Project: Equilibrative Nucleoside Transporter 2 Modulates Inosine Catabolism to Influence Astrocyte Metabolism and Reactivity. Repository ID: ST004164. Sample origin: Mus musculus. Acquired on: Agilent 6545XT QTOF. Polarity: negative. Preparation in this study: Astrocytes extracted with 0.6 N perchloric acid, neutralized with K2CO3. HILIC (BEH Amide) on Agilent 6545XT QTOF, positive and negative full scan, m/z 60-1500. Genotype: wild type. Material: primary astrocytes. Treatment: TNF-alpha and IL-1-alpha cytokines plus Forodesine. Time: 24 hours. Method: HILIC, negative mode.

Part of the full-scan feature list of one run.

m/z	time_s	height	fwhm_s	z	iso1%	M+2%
98.9	7	1.8e4	4	-	-	-
83.0	7	1.0e3	5	-	-	-
100.9	8	4.8e3	5	-	-	-
85.0	8	4.1e2	2	-	-	-
73.0	22	3.5e2	5	-	-	-
66.0	24	3.6e2	22	-	-	-
99.0	41	3.5e2	22	-	-	-
234.0	42	3.7e2	37	-	-	-
66.0	45	4.6e2	13	-	-	-
73.0	45	3.6e2	14	-	-	-
695.3	48	4.4e2	2	-	-	-
165.0	49	1.2e3	2	-	-	-
220.9	49	6.1e3	1	-	-	-
222.9	49	3.6e3	2	-	-	-
374.2	49	1.7e3	2	-	-	-
293.2	49	1.3e3	3	-	-	-
434.3	49	9.8e2	2	-	-	-
91.0	49	8.8e2	2	-	-	-
389.3	50	7.4e3	2	1	15	-
59.0	50	6.3e3	2	-	-	-
265.1	50	1.7e3	3	-	-	-
473.2	50	5.1e2	2	-	-	-
102.0	52	5.0e2	20	-	-	-
215.9	53	6.4e3	4	-	-	-
217.9	53	3.8e3	4	-	-	-
198.9	53	3.0e3	3	-	-	-
451.9	53	2.0e3	3	-	-	-
200.9	53	1.8e3	4	-	-	-
449.9	53	1.5e3	3	-	-	-
453.9	53	8.3e2	4	-	-	-
1155.8	53	3.7e2	2	-	-	-
219.9	54	5.2e2	6	-	-	-
568.9	54	4.6e2	3	-	-	-
255.2	55	5.2e3	2	-	-	-
199.2	55	2.9e3	2	-	-	-
322.8	55	1.3e3	4	-	-	-
320.8	55	1.0e3	7	-	-	-
324.8	55	4.0e2	5	-	-	-
217.0	57	5.6e2	8	-	-	-
173.0	57	4.5e2	8	-	-	-
